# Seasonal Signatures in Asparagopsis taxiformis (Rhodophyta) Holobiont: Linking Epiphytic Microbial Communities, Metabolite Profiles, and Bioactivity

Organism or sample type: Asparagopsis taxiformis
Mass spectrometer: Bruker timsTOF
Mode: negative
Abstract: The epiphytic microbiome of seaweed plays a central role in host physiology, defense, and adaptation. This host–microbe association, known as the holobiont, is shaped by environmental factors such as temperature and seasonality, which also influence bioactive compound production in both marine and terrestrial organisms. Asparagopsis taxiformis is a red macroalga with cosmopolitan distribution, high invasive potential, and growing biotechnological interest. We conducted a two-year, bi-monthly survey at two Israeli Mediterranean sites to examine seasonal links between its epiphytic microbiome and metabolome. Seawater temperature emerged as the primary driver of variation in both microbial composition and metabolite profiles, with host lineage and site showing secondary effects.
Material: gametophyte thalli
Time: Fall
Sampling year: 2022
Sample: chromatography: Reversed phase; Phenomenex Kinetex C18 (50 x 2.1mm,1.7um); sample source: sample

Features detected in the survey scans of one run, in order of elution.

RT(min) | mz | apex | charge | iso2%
0.50 | 112.9866 | 1.6e4 | - | -
0.50 | 176.9600 | 1.6e4 | - | -
0.50 | 304.8047 | 1.6e4 | - | -
0.50 | 200.8785 | 1.6e4 | - | -
0.50 | 164.9195 | 1.5e4 | - | -
0.50 | 219.9255 | 1.5e4 | - | -
0.50 | 196.8891 | 1.5e4 | - | -
0.50 | 464.6667 | 1.5e4 | - | -
0.50 | 150.9225 | 1.4e4 | - | -
0.50 | 221.9234 | 1.4e4 | - | -
0.50 | 460.6705 | 1.4e4 | - | -
0.50 | 166.9175 | 1.4e4 | - | -
0.50 | 148.9247 | 1.4e4 | - | -
0.50 | 350.7522 | 1.3e4 | - | -
0.50 | 300.8350 | 1.3e4 | - | -
0.50 | 400.7704 | 1.3e4 | - | -
0.50 | 238.8353 | 1.3e4 | - | -
0.50 | 298.8204 | 1.2e4 | - | -
0.50 | 306.8025 | 1.2e4 | - | -
0.50 | 402.7684 | 1.2e4 | - | -
0.50 | 414.6838 | 1.2e4 | - | -
0.50 | 318.8023 | 1.2e4 | - | -
0.50 | 104.9751 | 1.1e4 | - | -
0.50 | 142.9174 | 1.1e4 | - | -
0.50 | 270.8259 | 1.1e4 | - | -
0.50 | 248.9234 | 1.1e4 | - | -
0.50 | 188.9198 | 1.1e4 | - | -
0.50 | 340.8308 | 1.1e4 | - | -
0.50 | 268.8954 | 1.1e4 | - | -
0.50 | 208.9281 | 1.0e4 | - | -
0.50 | 224.8782 | 9.9e3 | - | -
0.50 | 206.9301 | 9.9e3 | - | -
0.50 | 318.8463 | 9.8e3 | - | -
0.50 | 388.7348 | 9.7e3 | - | -
0.50 | 120.9699 | 9.5e3 | - | -
0.50 | 318.7414 | 9.5e3 | - | -
0.50 | 140.9195 | 9.5e3 | - | -
0.50 | 368.7444 | 9.5e3 | - | -
0.50 | 190.8982 | 9.3e3 | - | -
0.50 | 304.8319 | 9.2e3 | - | -
0.50 | 194.9125 | 9.2e3 | - | -
0.50 | 190.9174 | 9.1e3 | - | -
0.50 | 192.9145 | 9.1e3 | - | -
0.50 | 172.9423 | 8.9e3 | - | -
0.50 | 294.8806 | 8.8e3 | - | -
0.50 | 416.6821 | 8.6e3 | - | -
0.50 | 412.6852 | 8.5e3 | - | -
0.50 | 266.8304 | 8.5e3 | - | -
0.50 | 460.7527 | 8.5e3 | - | -
0.53 | 172.8432 | 1.4e7 | 1 | 49
0.53 | 170.8452 | 6.9e6 | 1 | -
0.53 | 220.8296 | 2.9e5 | - | -
0.53 | 264.8198 | 1.3e5 | 1 | -
0.53 | 326.8342 | 7.6e4 | - | -
0.53 | 406.7599 | 6.4e4 | - | -
0.53 | 408.7581 | 6.2e4 | - | -
0.53 | 103.0039 | 5.6e4 | - | -
0.53 | 346.7386 | 5.4e4 | - | -
0.53 | 348.7364 | 4.8e4 | - | -
0.53 | 442.6786 | 4.3e4 | - | -
0.53 | 324.8364 | 4.3e4 | - | -
0.53 | 252.8334 | 4.2e4 | - | -
0.53 | 328.8320 | 3.9e4 | - | -
0.53 | 101.0973 | 3.6e4 | - | -
0.53 | 390.7506 | 3.4e4 | - | -
0.53 | 440.6803 | 3.1e4 | - | -
0.53 | 444.6765 | 3.0e4 | - | -
0.53 | 340.7499 | 2.9e4 | - | -
0.53 | 378.7472 | 2.9e4 | - | -
0.53 | 376.7493 | 2.8e4 | - | -
0.53 | 346.7786 | 2.7e4 | - | -
0.53 | 181.0542 | 2.6e4 | - | -
0.53 | 254.8310 | 2.6e4 | - | -
0.53 | 344.7806 | 2.6e4 | - | -
0.53 | 290.8167 | 2.4e4 | - | -
0.53 | 410.7562 | 2.3e4 | - | -
0.53 | 250.8355 | 2.3e4 | - | -
0.53 | 292.8146 | 2.3e4 | - | -
0.53 | 360.7547 | 2.2e4 | - | -
0.53 | 522.5873 | 2.2e4 | - | -
0.53 | 230.8116 | 2.1e4 | - | -
0.53 | 520.5894 | 2.1e4 | - | -
0.53 | 296.8231 | 2.0e4 | - | -
0.53 | 388.7524 | 1.9e4 | - | -
0.53 | 392.7491 | 1.9e4 | - | -
0.53 | 324.7549 | 1.7e4 | - | -
0.53 | 171.0663 | 1.7e4 | - | -
0.53 | 350.7345 | 1.5e4 | - | -
0.53 | 326.7528 | 1.5e4 | - | -
0.53 | 179.0387 | 1.4e4 | - | -
0.53 | 330.8487 | 1.2e4 | - | -
0.53 | 394.7608 | 1.1e4 | - | -
0.53 | 374.7516 | 1.1e4 | - | -
0.53 | 518.5918 | 1.1e4 | - | -
0.53 | 250.7539 | 1.0e4 | - | -
0.53 | 294.8254 | 1.0e4 | - | -
0.53 | 524.5856 | 1.0e4 | - | -
0.53 | 396.7578 | 1.0e4 | - | -
0.53 | 360.8394 | 9.9e3 | - | -
0.53 | 326.8511 | 9.9e3 | - | -
0.53 | 358.8423 | 9.6e3 | - | -
0.53 | 187.0981 | 9.6e3 | - | -
0.53 | 126.9186 | 9.5e3 | - | -
0.53 | 394.7233 | 9.4e3 | - | -
0.53 | 338.7516 | 9.3e3 | - | -
0.53 | 356.8444 | 8.9e3 | - | -
0.53 | 322.7567 | 8.8e3 | - | -
0.53 | 542.6615 | 8.5e3 | - | -
0.55 | 126.9051 | 4.0e6 | - | -
0.55 | 380.7145 | 2.3e6 | - | -
0.55 | 466.7672 | 4.7e4 | - | -
0.55 | 271.8445 | 3.1e4 | - | -
0.55 | 322.8090 | 2.7e4 | - | -
0.55 | 464.7692 | 2.3e4 | - | -
0.55 | 468.7651 | 2.3e4 | - | -
0.55 | 228.8137 | 2.1e4 | - | -
0.55 | 368.7970 | 1.4e4 | - | -
0.55 | 278.7167 | 1.4e4 | - | -
0.55 | 324.8081 | 1.3e4 | - | -
0.55 | 280.7145 | 1.3e4 | - | -
0.55 | 302.7893 | 1.3e4 | - | -
0.55 | 223.8580 | 1.2e4 | - | -
0.55 | 225.8561 | 1.1e4 | - | -
0.55 | 247.9793 | 1.1e4 | - | -
0.55 | 304.7870 | 9.2e3 | - | -
0.59 | 276.7997 | 5.1e4 | - | -
0.59 | 134.9856 | 3.9e4 | - | -
0.59 | 136.9827 | 1.4e4 | - | -
0.59 | 238.9066 | 1.3e4 | - | -
0.59 | 312.8233 | 1.3e4 | - | -
0.59 | 236.9079 | 1.3e4 | - | -
0.59 | 188.9056 | 1.3e4 | - | -
0.62 | 201.0258 | 2.3e4 | 1 | 16
0.62 | 178.9352 | 1.8e4 | - | -
0.62 | 180.9332 | 1.7e4 | - | -
0.65 | 217.0034 | 2.1e5 | 1 | 2
0.65 | 174.9927 | 3.6e4 | 1 | -
0.65 | 202.9877 | 1.1e4 | - | -
0.65 | 374.9926 | 9.1e3 | - | -
0.68 | 200.8381 | 2.5e4 | - | -
0.68 | 438.6504 | 2.0e4 | - | -
0.71 | 198.8403 | 1.3e4 | - | -
0.71 | 202.8362 | 1.2e4 | - | -
0.76 | 168.9467 | 4.4e4 | 1 | 71
0.78 | 230.8488 | 3.1e4 | 1 | 51
0.81 | 228.8509 | 1.5e4 | - | -
0.81 | 309.8238 | 9.9e3 | - | -
0.83 | 214.8939 | 4.1e5 | 1 | 24
0.83 | 212.8962 | 3.1e5 | 1 | -
0.88 | 228.8332 | 5.2e4 | 1 | 47
0.88 | 226.8345 | 2.9e4 | - | -
0.88 | 182.8856 | 1.9e4 | - | -
0.88 | 112.9858 | 1.0e4 | - | -
0.90 | 118.9139 | 3.1e4 | - | -
0.90 | 184.8833 | 2.4e4 | - | -
0.92 | 258.8438 | 2.5e6 | 1 | 48
0.92 | 256.8458 | 1.2e6 | 1 | -
0.92 | 120.9118 | 3.1e4 | - | -
0.94 | 172.8833 | 2.3e4 | - | -
0.94 | 136.9245 | 8.6e3 | - | -
3.56 | 250.8128 | 1.6e4 | - | -
3.77 | 246.8172 | 9.8e3 | - | -
3.82 | 248.8150 | 2.1e4 | - | -
3.91 | 274.8211 | 8.9e4 | - | -
3.93 | 276.8190 | 4.6e4 | 1 | -
3.93 | 272.8232 | 4.1e4 | 1 | -
4.04 | 372.8232 | 1.1e4 | - | -
4.05 | 543.6263 | 9.4e3 | - | -
4.11 | 545.6242 | 9.0e3 | - | -
4.33 | 532.5890 | 9.6e3 | - | -
4.35 | 534.5872 | 9.4e3 | - | -
4.45 | 296.7606 | 9.5e3 | - | -
4.53 | 292.7646 | 3.0e4 | - | -
4.53 | 282.7758 | 2.6e4 | - | -
4.53 | 284.7734 | 2.0e4 | - | -
4.53 | 180.8272 | 1.9e4 | - | -
4.53 | 280.7780 | 9.6e3 | - | -
4.57 | 182.8252 | 3.6e4 | - | -
4.57 | 294.7626 | 3.0e4 | - | -
4.57 | 290.7667 | 1.1e4 | - | -
4.66 | 304.9320 | 2.1e4 | 1 | -
4.66 | 184.8231 | 1.9e4 | - | -
4.70 | 179.0352 | 1.9e4 | 1 | -
4.73 | 304.8317 | 9.6e3 | - | -
4.75 | 470.6737 | 8.6e3 | - | -
4.80 | 514.6637 | 1.5e4 | 1 | 69
4.80 | 248.9234 | 1.3e4 | - | -
4.80 | 512.6655 | 9.9e3 | - | -
4.82 | 246.9253 | 1.2e4 | - | -
4.87 | 332.7189 | 2.8e4 | - | -
4.87 | 116.8934 | 1.8e4 | - | -
4.87 | 114.8957 | 1.4e4 | - | -
4.89 | 328.7235 | 3.3e5 | 1 | 48
4.89 | 326.7257 | 2.8e5 | 1 | -
4.89 | 324.7278 | 8.5e4 | 1 | -
4.92 | 184.8834 | 1.0e4 | - | -
4.99 | 298.8212 | 1.1e4 | - | -
5.02 | 430.8285 | 1.2e4 | - | -
5.07 | 181.1348 | 1.2e5 | 1 | -
5.07 | 402.8337 | 2.4e4 | - | -
